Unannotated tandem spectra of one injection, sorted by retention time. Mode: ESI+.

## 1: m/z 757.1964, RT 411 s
99.0767 / 67
117.0892 / 100
175.1297 / 86
247.8285 / 67
302.2010 / 52
305.8776 / 56
325.2187 / 74
389.2543 / 61
409.2725 / 57
438.2863 / 73
467.3083 / 62
496.3354 / 88
505.3359 / 66
525.3496 / 53
679.4604 / 53
753.4991 / 62
753.6091 / 95
754.6114 / 48

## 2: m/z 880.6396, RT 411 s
87.0388 / 31
99.0776 / 27
101.0908 / 26
108.0824 / 33
115.0724 / 39
117.0878 / 79
137.1060 / 40
157.1205 / 34
166.1267 / 28
175.1326 / 100
204.1535 / 46
233.1742 / 85
262.1973 / 48
291.2158 / 52
291.7212 / 17
320.2371 / 17
349.2601 / 30
425.3148 / 18

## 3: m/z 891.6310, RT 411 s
101.0941 / 71
115.0718 / 51
117.0873 / 81
157.1219 / 41
175.1297 / 63
186.1239 / 53
215.1440 / 47
244.1675 / 66
273.1880 / 100
302.2019 / 43
360.2460 / 40
389.2602 / 43
621.4106 / 45
737.5029 / 46
887.6038 / 49
888.0946 / 75
888.6036 / 70
889.1049 / 50

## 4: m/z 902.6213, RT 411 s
101.0917 / 2
117.0903 / 4
157.1016 / 2
157.1192 / 2
273.1944 / 2
389.2719 / 3
563.3847 / 2
899.1187 / 2
899.1559 / 3
899.5804 / 4
899.6420 / 4
899.9537 / 2
900.0588 / 2
900.1371 / 9
900.5748 / 2
900.6499 / 10
901.0234 / 2
902.6207 / 100

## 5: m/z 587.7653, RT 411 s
79.0608 / 34
99.0755 / 32
101.0920 / 32
108.0814 / 95
115.0745 / 34
117.0896 / 100
118.0942 / 21
137.1092 / 24
157.1180 / 30
166.1261 / 27
175.1302 / 62
232.1159 / 17
233.1714 / 45
262.1951 / 17
291.2170 / 26
309.2298 / 19
321.2507 / 17
586.0419 / 54

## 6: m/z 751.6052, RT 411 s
87.0403 / 14
99.0764 / 14
108.0832 / 27
115.0731 / 19
117.0879 / 38
137.1059 / 20
166.1259 / 24
175.1309 / 31
186.1246 / 12
195.1465 / 14
215.1459 / 18
233.1757 / 31
273.1888 / 13
291.2146 / 12
447.2905 / 12
505.3373 / 14
679.4559 / 12
751.6080 / 100

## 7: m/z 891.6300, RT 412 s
115.0721 / 46
117.0874 / 100
175.1306 / 72
186.1226 / 91
215.1452 / 80
244.1647 / 85
273.1866 / 99
302.2066 / 85
302.7095 / 60
331.2299 / 58
360.2523 / 47
563.3783 / 59
621.4213 / 67
679.4601 / 45
737.5029 / 56
887.5953 / 75
888.0963 / 98
888.5988 / 57

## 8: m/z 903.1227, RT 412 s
87.0383 / 2
115.0728 / 2
117.0887 / 2
186.1211 / 5
206.1393 / 4
215.1408 / 2
293.2003 / 2
505.3543 / 2
679.4595 / 3
737.5018 / 3
795.5413 / 3
899.5945 / 4
899.6454 / 5
900.1456 / 12
900.6423 / 10
901.1448 / 12
901.6150 / 33
903.1245 / 100

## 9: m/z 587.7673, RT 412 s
87.0402 / 26
99.0760 / 12
101.0919 / 15
108.0823 / 72
115.0737 / 21
117.0874 / 100
118.0922 / 13
137.1052 / 39
157.1207 / 24
166.1281 / 29
175.1328 / 70
233.1771 / 32
291.2161 / 17
309.2277 / 13
349.2523 / 12
407.3006 / 10
558.0148 / 28
586.0541 / 16

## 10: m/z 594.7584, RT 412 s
81.0264 / 28
87.0404 / 34
101.0928 / 34
108.0834 / 100
117.0866 / 79
137.1039 / 35
157.1216 / 22
175.1292 / 64
186.1232 / 37
195.1508 / 23
195.8002 / 39
214.1406 / 29
215.1461 / 40
224.1666 / 29
233.1801 / 44
307.2561 / 34
331.2096 / 23
389.2555 / 24

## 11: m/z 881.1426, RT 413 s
99.0767 / 28
101.0922 / 15
108.0827 / 26
115.0728 / 29
117.0886 / 73
137.1042 / 23
157.1206 / 29
159.1358 / 20
166.1259 / 38
175.1316 / 100
195.1488 / 18
204.1535 / 30
233.1744 / 97
262.1951 / 46
291.2168 / 51
320.2383 / 15
349.2576 / 21
425.3111 / 15

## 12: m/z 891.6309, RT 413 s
99.0766 / 44
117.0873 / 52
175.1331 / 62
186.1222 / 50
215.1453 / 47
233.1764 / 46
244.1648 / 70
273.1868 / 59
302.2094 / 46
331.2289 / 37
447.2947 / 47
505.3313 / 36
563.3719 / 45
621.4152 / 46
679.4564 / 35
887.5995 / 47
888.0994 / 100
888.5988 / 35

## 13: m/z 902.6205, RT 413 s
117.0894 / 3
175.1327 / 2
186.1231 / 3
206.1367 / 1
215.1443 / 2
331.2286 / 1
389.2479 / 3
447.2938 / 1
505.3498 / 2
563.3743 / 2
564.3796 / 1
622.4298 / 2
737.4982 / 2
899.1334 / 1
899.6287 / 2
900.1479 / 8
900.6448 / 9
902.6211 / 100

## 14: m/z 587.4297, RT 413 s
87.0396 / 14
99.0777 / 22
101.0923 / 11
108.0826 / 69
115.0720 / 21
117.0881 / 100
137.1051 / 24
157.1182 / 14
166.1303 / 22
175.1313 / 91
176.1351 / 13
195.1504 / 15
204.1544 / 9
233.1752 / 33
291.2189 / 11
425.3122 / 22
483.3355 / 9
558.0214 / 13

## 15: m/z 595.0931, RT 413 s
81.0262 / 38
99.0760 / 19
108.0829 / 72
115.0716 / 21
117.0880 / 100
137.1061 / 66
166.1246 / 52
175.1293 / 47
176.1361 / 26
186.1229 / 39
195.1487 / 26
195.8043 / 35
215.1472 / 40
233.1721 / 27
307.2612 / 23
313.2004 / 23
447.2898 / 20
505.3370 / 24

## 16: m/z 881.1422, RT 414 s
99.0767 / 31
101.0926 / 38
108.0827 / 36
115.0723 / 30
117.0876 / 75
137.1050 / 37
157.1211 / 21
166.1269 / 26
175.1314 / 100
195.1479 / 16
204.1536 / 42
224.1709 / 15
233.1748 / 93
262.1973 / 56
291.2161 / 58
320.2359 / 21
349.2583 / 28
407.3005 / 16

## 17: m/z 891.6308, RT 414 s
101.0925 / 52
117.0880 / 69
175.1315 / 77
186.1240 / 100
215.1461 / 60
233.1759 / 83
244.1656 / 88
273.1877 / 83
302.2087 / 48
447.2958 / 61
505.3356 / 51
563.3733 / 61
621.4185 / 60
679.4641 / 67
795.5430 / 64
887.5980 / 74
888.1021 / 55
888.5999 / 51

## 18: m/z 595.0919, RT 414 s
87.0419 / 22
99.0770 / 29
108.0836 / 100
115.0719 / 28
117.0876 / 98
137.1040 / 85
166.1260 / 51
175.1318 / 49
186.1229 / 53
195.1453 / 34
196.1392 / 24
215.1470 / 39
224.1674 / 32
233.1719 / 50
307.2646 / 22
389.2506 / 24
447.2919 / 38
505.3403 / 33

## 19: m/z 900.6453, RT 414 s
99.0765 / 22
117.0919 / 12
175.1278 / 18
186.1242 / 28
233.1806 / 18
244.1639 / 15
302.7132 / 11
447.2992 / 18
505.3301 / 22
563.3851 / 15
621.4235 / 28
679.4623 / 30
737.4939 / 28
795.5378 / 14
853.5869 / 16
897.6584 / 11
899.1411 / 27
900.6448 / 100

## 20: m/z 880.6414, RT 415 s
87.0401 / 16
99.0763 / 22
101.0921 / 24
108.0819 / 24
115.0723 / 27
117.0884 / 71
137.1048 / 27
157.1214 / 23
159.1359 / 17
166.1255 / 29
175.1310 / 88
195.1490 / 18
204.1532 / 29
224.1694 / 16
233.1744 / 100
262.1960 / 45
291.2163 / 52
349.2584 / 24

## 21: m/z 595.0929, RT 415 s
87.0387 / 28
99.0764 / 27
108.0839 / 100
115.0723 / 17
117.0879 / 52
137.1041 / 78
166.1270 / 83
175.1319 / 62
195.1477 / 46
206.1378 / 24
215.1469 / 22
224.1683 / 20
233.1760 / 57
331.2167 / 18
389.2541 / 38
447.2896 / 34
505.3365 / 27
563.3724 / 20

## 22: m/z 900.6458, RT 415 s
99.0766 / 13
117.0892 / 19
175.1300 / 20
186.1213 / 16
215.1445 / 21
233.1749 / 16
244.1628 / 19
360.2534 / 13
447.2945 / 15
505.3397 / 15
563.3840 / 29
621.4217 / 21
679.4644 / 19
737.5013 / 42
795.5350 / 30
897.6917 / 16
898.1653 / 18
900.6472 / 100

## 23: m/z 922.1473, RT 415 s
99.0758 / 39
117.0874 / 54
157.1028 / 37
175.1333 / 54
186.1239 / 76
215.1423 / 100
233.1758 / 55
244.1645 / 47
273.1873 / 67
331.2262 / 38
389.2512 / 48
407.3023 / 40
447.2958 / 52
563.3779 / 50
621.4112 / 46
679.4641 / 42
737.4992 / 39
795.5391 / 60

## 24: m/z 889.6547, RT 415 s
117.0874 / 86
175.1313 / 73
186.1233 / 63
215.1439 / 75
233.1754 / 58
244.1649 / 100
273.1877 / 90
302.2073 / 92
389.2593 / 55
447.2929 / 67
505.3341 / 50
563.3761 / 58
621.4230 / 60
679.4599 / 71
737.4999 / 71
795.5430 / 51
887.5978 / 45
888.0996 / 51

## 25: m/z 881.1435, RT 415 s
87.0403 / 12
99.0770 / 25
101.0926 / 24
108.0830 / 28
115.0725 / 37
117.0885 / 65
137.1047 / 40
157.1203 / 29
166.1259 / 30
175.1319 / 99
195.1477 / 22
204.1544 / 45
233.1741 / 100
262.1961 / 54
291.2164 / 59
320.2379 / 18
349.2593 / 23
541.3978 / 12

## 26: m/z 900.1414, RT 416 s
117.0892 / 32
175.1299 / 36
186.1203 / 33
215.1428 / 14
291.2173 / 13
302.7203 / 12
389.2493 / 20
505.3305 / 41
563.3787 / 14
621.4163 / 25
679.4574 / 29
680.4600 / 19
737.4930 / 32
795.5388 / 22
853.5779 / 24
854.5903 / 15
898.1742 / 14
900.1378 / 100

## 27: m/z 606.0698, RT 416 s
99.0759 / 35
101.0935 / 19
117.0860 / 30
155.0757 / 18
174.0703 / 24
175.1341 / 44
193.7721 / 100
203.0923 / 31
213.1199 / 29
227.2007 / 28
232.1125 / 48
261.1295 / 35
291.1529 / 49
328.1788 / 31
328.6842 / 19
365.1373 / 24
386.2322 / 20
603.4235 / 22

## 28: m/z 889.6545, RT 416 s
117.0877 / 85
175.1309 / 73
186.1238 / 100
215.1446 / 65
233.1741 / 44
244.1669 / 91
273.1847 / 89
302.2083 / 61
331.2262 / 43
360.2505 / 44
389.2548 / 46
447.2982 / 75
505.3372 / 66
563.3785 / 66
621.4195 / 75
679.4550 / 62
737.5017 / 59
795.5452 / 49

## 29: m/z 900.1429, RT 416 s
101.0922 / 8
115.0709 / 12
157.1265 / 11
175.1324 / 20
186.1214 / 12
206.1388 / 10
215.1454 / 8
233.1725 / 11
389.2646 / 11
447.2961 / 11
505.3350 / 14
563.3774 / 13
621.4200 / 14
679.4643 / 10
737.5032 / 14
795.5447 / 16
897.6774 / 15
900.1418 / 100

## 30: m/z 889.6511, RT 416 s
115.0719 / 37
117.0876 / 53
175.1312 / 78
186.1233 / 100
215.1441 / 57
233.1751 / 55
244.1658 / 67
273.1861 / 62
302.2077 / 62
331.2274 / 45
389.2529 / 40
447.2974 / 46
505.3364 / 44
563.3767 / 51
621.4213 / 43
679.4620 / 53
737.5030 / 58
795.5424 / 40

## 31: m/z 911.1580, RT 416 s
108.0839 / 43
115.0716 / 34
117.0884 / 71
137.1065 / 29
157.1199 / 38
175.1331 / 77
204.1497 / 24
233.1748 / 100
262.1982 / 42
290.1567 / 25
291.2220 / 33
291.7153 / 25
320.2388 / 34
349.2599 / 38
425.3091 / 23
908.5980 / 23
909.0958 / 30
909.5982 / 36

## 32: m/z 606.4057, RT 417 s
87.0407 / 19
117.0883 / 82
155.0783 / 31
175.1313 / 46
193.7723 / 100
194.1080 / 47
203.0943 / 25
213.1208 / 51
213.7810 / 18
227.2000 / 59
228.2093 / 20
232.1148 / 41
233.1109 / 41
290.1501 / 41
291.1527 / 46
357.2003 / 19
365.1392 / 35
603.4597 / 28

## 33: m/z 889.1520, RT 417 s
99.0773 / 37
101.0929 / 39
117.0875 / 67
157.1192 / 34
175.1301 / 54
186.1231 / 65
215.1450 / 81
233.1749 / 46
244.1663 / 56
273.1870 / 100
302.2071 / 61
331.2281 / 41
447.2949 / 33
505.3337 / 41
621.4210 / 36
679.4590 / 39
737.5015 / 39
795.5457 / 31

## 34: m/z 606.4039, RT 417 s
99.0765 / 47
108.0820 / 45
115.0733 / 39
117.0894 / 35
137.1033 / 43
155.0803 / 30
175.1323 / 33
194.1072 / 32
204.0898 / 27
213.1276 / 45
227.1996 / 100
232.1126 / 32
290.1554 / 41
328.1795 / 42
357.2027 / 28
357.7061 / 30
365.1396 / 27
386.2290 / 29

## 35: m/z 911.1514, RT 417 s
99.0769 / 30
101.0923 / 30
115.0698 / 26
117.0874 / 80
137.1042 / 42
157.1191 / 44
175.1304 / 100
204.1523 / 50
224.1651 / 20
233.1734 / 94
262.1952 / 45
291.2174 / 62
320.2418 / 31
349.2603 / 22
445.3282 / 20
908.6218 / 31
909.1095 / 23
909.6063 / 65

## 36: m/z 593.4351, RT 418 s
99.0788 / 31
108.0827 / 100
115.0710 / 30
117.0869 / 66
137.1055 / 53
157.1192 / 32
166.1247 / 95
175.1310 / 99
186.1216 / 55
195.1479 / 83
195.8037 / 19
215.1487 / 60
233.1752 / 63
273.1955 / 21
389.2527 / 48
447.2924 / 31
505.3345 / 17
563.3770 / 23

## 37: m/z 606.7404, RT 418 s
99.0757 / 61
108.0814 / 67
115.0712 / 37
117.0906 / 61
137.1023 / 50
155.0720 / 45
157.1160 / 38
174.0701 / 45
175.1327 / 81
193.7722 / 100
203.0907 / 68
213.1192 / 81
213.7841 / 39
227.1999 / 95
233.1098 / 37
290.1550 / 57
291.1539 / 40
319.1792 / 46

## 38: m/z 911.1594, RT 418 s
99.0752 / 23
101.0952 / 24
115.0727 / 20
117.0875 / 76
137.1033 / 47
159.1355 / 23
166.1254 / 35
175.1331 / 100
195.1478 / 27
204.1513 / 50
233.1773 / 68
262.1975 / 50
291.2174 / 44
320.2417 / 20
349.2587 / 50
407.3073 / 24
908.5985 / 32
909.6130 / 47

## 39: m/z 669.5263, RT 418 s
108.0822 / 3
195.8043 / 4
227.1977 / 4
228.2002 / 3
323.1881 / 3
353.2818 / 4
365.1287 / 4
383.2680 / 4
551.3279 / 9
553.3409 / 4
607.3846 / 11
608.3975 / 10
633.7451 / 4
666.4617 / 3
666.5234 / 4
667.4446 / 4
667.5529 / 14
669.5253 / 100

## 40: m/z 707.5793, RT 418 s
87.0377 / 4
89.0552 / 4
108.0825 / 16
117.0888 / 17
162.0962 / 3
166.1278 / 7
173.1572 / 5
175.1306 / 14
191.1319 / 4
204.1520 / 5
227.1992 / 16
233.1780 / 5
283.2536 / 4
365.0775 / 4
365.1369 / 65
366.1377 / 14
704.6475 / 4
707.5820 / 100

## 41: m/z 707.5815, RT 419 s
108.0858 / 8
115.0716 / 11
117.0892 / 19
137.1066 / 4
157.1201 / 5
166.1325 / 6
175.1340 / 15
206.1348 / 5
227.2023 / 11
228.2036 / 7
233.1739 / 10
291.2166 / 12
302.2063 / 5
357.2586 / 4
365.1350 / 53
366.1388 / 12
425.3080 / 4
707.5789 / 100

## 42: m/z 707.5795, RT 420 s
87.0390 / 3
108.0830 / 10
115.0698 / 3
117.0861 / 13
137.1032 / 4
157.1200 / 3
159.1227 / 3
173.1543 / 4
175.1314 / 9
227.1953 / 5
233.1724 / 8
283.2583 / 5
284.2686 / 4
291.2170 / 4
365.1351 / 40
366.1403 / 11
447.2897 / 3
707.5789 / 100

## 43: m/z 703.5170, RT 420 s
87.0390 / 9
108.0825 / 19
115.0720 / 16
117.0859 / 34
137.1043 / 10
157.1161 / 9
166.1256 / 13
174.0776 / 9
175.1294 / 43
186.1286 / 8
227.1984 / 17
233.1752 / 29
291.2141 / 14
292.2215 / 10
309.2782 / 70
365.1357 / 100
438.7782 / 8
701.4973 / 20

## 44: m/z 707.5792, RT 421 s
87.0408 / 4
99.0767 / 5
108.0828 / 4
115.0698 / 4
117.0884 / 17
166.1270 / 3
175.1314 / 12
185.1136 / 3
195.1414 / 3
227.1965 / 7
233.1763 / 6
260.1931 / 3
267.1483 / 2
273.2257 / 3
365.1356 / 35
366.1364 / 5
705.5051 / 3
707.5778 / 100

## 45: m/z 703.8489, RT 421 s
99.0780 / 14
101.0855 / 11
108.0840 / 19
117.0870 / 48
137.1051 / 28
166.1280 / 29
175.1328 / 63
227.1986 / 16
233.1748 / 31
283.2673 / 21
291.2208 / 11
309.2841 / 40
310.2805 / 13
349.2693 / 17
365.1374 / 100
366.1344 / 19
701.4944 / 17
701.5781 / 11

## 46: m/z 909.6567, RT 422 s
87.0396 / 33
101.0914 / 20
108.0830 / 23
115.0716 / 26
117.0873 / 52
137.1037 / 36
157.1174 / 29
175.1313 / 94
176.1349 / 20
195.1469 / 22
233.1763 / 100
262.1967 / 20
291.2156 / 27
292.2187 / 19
349.2647 / 24
407.3024 / 21
425.3129 / 18
483.3473 / 21

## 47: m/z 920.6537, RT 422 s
115.0730 / 64
117.0883 / 100
157.1224 / 47
175.1315 / 57
185.1162 / 37
186.1221 / 46
215.1440 / 60
233.1723 / 38
243.1609 / 38
273.1893 / 91
302.2074 / 51
331.2287 / 46
389.2611 / 44
563.3862 / 51
679.4664 / 50
916.6232 / 64
917.1273 / 87
917.6089 / 55

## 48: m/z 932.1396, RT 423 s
87.0391 / 10
99.0785 / 5
101.0955 / 5
115.0724 / 5
175.1376 / 6
447.3019 / 5
505.3283 / 5
561.3484 / 5
621.4106 / 7
795.5476 / 7
928.1417 / 8
928.6513 / 7
929.1642 / 21
929.5991 / 6
929.6634 / 13
930.1809 / 7
930.6351 / 72
932.1440 / 100

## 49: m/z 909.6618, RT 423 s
87.0391 / 18
99.0761 / 28
101.0932 / 35
108.0826 / 23
115.0724 / 23
117.0878 / 58
137.1057 / 20
157.1197 / 28
166.1269 / 38
175.1309 / 87
195.1446 / 17
204.1543 / 34
233.1723 / 100
262.1974 / 40
291.2155 / 58
320.2347 / 16
349.2623 / 29
407.3026 / 19

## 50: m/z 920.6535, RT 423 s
117.0874 / 73
157.1192 / 67
175.1313 / 86
186.1239 / 37
215.1426 / 85
233.1743 / 86
244.1643 / 42
302.2079 / 50
503.3194 / 36
505.3349 / 41
619.4072 / 40
621.4202 / 44
679.4540 / 38
737.5080 / 44
795.5444 / 38
916.6191 / 66
917.1246 / 100
917.6183 / 73

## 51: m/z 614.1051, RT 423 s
81.0286 / 24
99.0760 / 26
108.0827 / 66
117.0888 / 41
137.1052 / 28
166.1281 / 46
175.1325 / 29
204.1496 / 19
214.1354 / 30
215.1468 / 17
224.1636 / 18
233.1752 / 31
235.1614 / 25
253.1930 / 18
273.1885 / 22
283.2647 / 100
389.2466 / 19
447.2911 / 33

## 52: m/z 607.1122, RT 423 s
87.0398 / 21
99.0787 / 34
101.0940 / 14
102.0939 / 15
108.0821 / 54
115.0709 / 25
117.0873 / 100
118.0926 / 14
137.1067 / 61
166.1263 / 38
175.1324 / 82
176.1304 / 14
195.1475 / 21
227.2005 / 65
233.1743 / 66
261.1336 / 16
291.2166 / 41
605.5130 / 64

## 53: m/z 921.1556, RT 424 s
115.0713 / 39
117.0875 / 100
157.1217 / 37
175.1331 / 37
186.1212 / 54
215.1473 / 53
244.1650 / 35
302.2091 / 47
447.3061 / 43
505.3403 / 54
563.3745 / 59
621.4204 / 50
679.4636 / 45
737.5051 / 64
795.5371 / 34
916.6201 / 34
917.1130 / 77
917.6248 / 72

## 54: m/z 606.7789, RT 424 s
87.0399 / 48
99.0771 / 15
108.0812 / 90
115.0752 / 26
117.0883 / 85
137.1038 / 34
166.1256 / 24
175.1327 / 100
176.1358 / 10
195.1514 / 28
224.1696 / 13
227.2010 / 33
233.1754 / 44
291.2176 / 26
350.2650 / 12
367.2748 / 16
425.3071 / 12
604.5187 / 10

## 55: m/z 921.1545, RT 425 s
99.0764 / 49
101.0919 / 57
117.0870 / 79
157.1014 / 57
157.1195 / 51
175.1311 / 62
186.1230 / 67
215.1450 / 100
233.1763 / 43
244.1659 / 61
273.1863 / 88
302.2103 / 59
389.2627 / 47
563.3749 / 60
621.4153 / 50
679.4545 / 50
737.4994 / 42
917.1147 / 63

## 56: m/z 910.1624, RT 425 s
87.0407 / 18
99.0777 / 21
101.0923 / 21
108.0826 / 34
115.0719 / 38
117.0874 / 90
137.1048 / 40
157.1192 / 38
159.1365 / 20
166.1258 / 43
175.1316 / 100
204.1537 / 21
233.1745 / 81
262.1961 / 54
291.2185 / 55
349.2575 / 30
367.2667 / 21
407.3011 / 25

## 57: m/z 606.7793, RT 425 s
87.0405 / 18
99.0771 / 33
108.0819 / 76
115.0697 / 28
117.0875 / 100
137.1051 / 41
157.1193 / 27
166.1274 / 34
175.1332 / 100
195.1493 / 14
204.1505 / 16
227.2021 / 33
231.1512 / 11
233.1780 / 35
291.2187 / 20
349.2556 / 13
365.1373 / 12
483.3470 / 14

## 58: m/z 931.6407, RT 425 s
99.0779 / 2
101.0927 / 2
117.0866 / 3
186.1221 / 3
215.1494 / 3
273.1937 / 2
447.2938 / 2
505.3379 / 4
564.3813 / 2
621.4189 / 2
679.4550 / 5
737.5052 / 3
854.6058 / 2
928.1635 / 3
928.6563 / 3
929.1667 / 13
929.6667 / 22
931.6403 / 100

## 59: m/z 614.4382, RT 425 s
81.0262 / 20
87.0395 / 28
99.0772 / 24
108.0823 / 84
115.0705 / 26
117.0879 / 56
137.1046 / 22
157.0988 / 22
166.1253 / 60
175.1323 / 36
186.1195 / 30
195.1471 / 34
195.7975 / 25
233.1734 / 58
283.2624 / 100
447.2932 / 31
505.3387 / 19
563.3793 / 28

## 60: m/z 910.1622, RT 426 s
99.0760 / 19
101.0925 / 24
108.0829 / 31
115.0733 / 20
117.0878 / 94
137.1049 / 40
157.1206 / 27
166.1260 / 22
175.1319 / 100
195.1470 / 40
204.1540 / 27
233.1743 / 69
262.1962 / 47
291.2173 / 61
320.2373 / 16
349.2596 / 27
599.4312 / 18
657.4755 / 15

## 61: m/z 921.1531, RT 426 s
99.0775 / 61
101.0925 / 68
117.0879 / 81
157.1213 / 92
175.1310 / 85
215.1449 / 86
233.1747 / 65
244.1654 / 100
273.1872 / 54
302.2066 / 69
331.2299 / 69
447.2994 / 59
505.3357 / 81
563.3754 / 59
621.4224 / 96
679.4630 / 76
737.5082 / 62
917.1140 / 69

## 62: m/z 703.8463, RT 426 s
99.0756 / 16
101.0927 / 14
108.0843 / 29
115.0709 / 26
117.0893 / 99
137.1060 / 15
157.1202 / 23
159.1349 / 14
166.1275 / 13
175.1319 / 100
195.1483 / 17
233.1783 / 44
291.2224 / 15
309.2755 / 59
365.1370 / 100
366.1391 / 17
483.3529 / 17
701.4874 / 19

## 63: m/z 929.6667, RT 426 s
99.0745 / 21
117.0868 / 41
157.1208 / 21
175.1304 / 63
186.1247 / 26
235.1609 / 31
244.1671 / 27
291.2249 / 22
389.2481 / 25
447.2902 / 26
505.3343 / 41
563.3924 / 23
621.4124 / 33
679.4581 / 73
737.4919 / 33
795.5439 / 51
853.5813 / 37
929.6698 / 100

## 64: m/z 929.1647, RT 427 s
99.0779 / 23
117.0873 / 22
157.1270 / 17
175.1329 / 36
186.1195 / 16
215.1462 / 27
273.1863 / 14
447.2910 / 26
505.3389 / 20
563.3778 / 27
621.4188 / 31
679.4630 / 29
680.4601 / 13
737.5018 / 20
795.5511 / 17
926.6664 / 17
927.1863 / 15
929.1656 / 100

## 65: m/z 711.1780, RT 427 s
99.0772 / 10
101.0913 / 9
108.0805 / 22
115.0742 / 11
117.0878 / 29
137.1045 / 12
166.1290 / 17
175.1304 / 22
195.8037 / 11
233.1742 / 19
273.1817 / 9
365.1364 / 29
366.1451 / 16
447.2883 / 11
707.5791 / 100
708.5790 / 88
709.4630 / 30
709.5865 / 27

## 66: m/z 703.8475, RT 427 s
99.0804 / 28
108.0824 / 52
115.0728 / 51
117.0876 / 99
118.0915 / 18
137.1025 / 19
166.1224 / 34
175.1317 / 100
195.1478 / 33
204.1507 / 33
233.1727 / 31
262.1943 / 16
291.2156 / 29
309.2798 / 70
349.2600 / 16
365.1368 / 90
366.1406 / 19
701.4975 / 12

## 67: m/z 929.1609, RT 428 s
115.0757 / 11
117.0885 / 18
175.1324 / 16
186.1214 / 13
233.1756 / 18
389.2491 / 13
447.2925 / 11
505.3380 / 19
563.3788 / 12
621.4199 / 15
679.4575 / 22
737.4930 / 19
795.5430 / 15
853.5831 / 9
911.6371 / 10
926.6882 / 13
927.1895 / 10
929.1669 / 100

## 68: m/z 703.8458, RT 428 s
99.0768 / 37
101.0922 / 28
108.0834 / 20
115.0732 / 29
117.0881 / 68
137.1043 / 25
157.1151 / 19
166.1248 / 31
173.1146 / 16
175.1304 / 85
176.1348 / 17
233.1740 / 100
291.2200 / 33
309.2322 / 28
309.2805 / 93
349.2539 / 20
365.1394 / 96
366.1444 / 15

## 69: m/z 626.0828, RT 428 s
117.0882 / 1
175.1309 / 2
193.7760 / 2
232.1149 / 1
261.1370 / 1
291.2201 / 1
357.1958 / 1
386.2231 / 1
475.9895 / 1
478.9924 / 2
540.0053 / 4
541.0105 / 5
559.0171 / 1
622.0274 / 19
622.9518 / 2
623.0322 / 100
623.5269 / 2
624.0345 / 20

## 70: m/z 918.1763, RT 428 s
99.0770 / 49
101.0930 / 46
117.0874 / 89
175.1317 / 100
186.1232 / 48
215.1453 / 86
233.1738 / 69
244.1670 / 90
273.1865 / 77
302.2097 / 65
331.2283 / 64
447.2987 / 67
505.3385 / 55
563.3754 / 44
621.4185 / 65
679.4612 / 60
737.5001 / 58
795.5467 / 42

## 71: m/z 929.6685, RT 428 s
117.0887 / 14
157.1222 / 9
175.1316 / 9
186.1221 / 9
244.1644 / 9
389.2423 / 10
447.3066 / 12
563.3708 / 14
621.4188 / 11
622.4229 / 9
679.4676 / 17
737.5029 / 12
795.5456 / 13
853.5778 / 11
926.6884 / 9
927.1906 / 11
927.7040 / 10
929.6627 / 100

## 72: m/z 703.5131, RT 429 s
87.0396 / 12
99.0801 / 24
101.0922 / 13
108.0830 / 69
115.0713 / 20
117.0882 / 100
118.0922 / 10
137.1049 / 14
166.1281 / 28
175.1314 / 94
176.1332 / 23
231.1584 / 11
233.1731 / 65
291.2240 / 20
292.2137 / 10
309.2796 / 50
311.2892 / 11
365.1395 / 70

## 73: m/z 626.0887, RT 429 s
117.0876 / 4
175.0987 / 1
175.1301 / 2
193.7711 / 2
213.1214 / 1
245.9321 / 1
261.1357 / 1
287.9447 / 1
357.2053 / 1
386.2227 / 1
456.9836 / 1
540.0060 / 1
541.0109 / 4
622.0281 / 18
623.0321 / 100
623.5267 / 1
624.0336 / 19
624.5209 / 1

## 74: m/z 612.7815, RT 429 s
81.0264 / 22
87.0401 / 25
99.0760 / 28
108.0824 / 100
115.0729 / 41
117.0873 / 88
137.1059 / 47
157.1188 / 23
166.1265 / 40
175.1324 / 66
177.1231 / 19
195.1473 / 46
215.1510 / 34
233.1722 / 49
273.1896 / 27
283.2633 / 43
447.2921 / 32
505.3303 / 25

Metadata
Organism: Homo sapiens
Mass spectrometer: maXis
Clinical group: healthy
Material: skin
Data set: DrugMetabolism
Tags: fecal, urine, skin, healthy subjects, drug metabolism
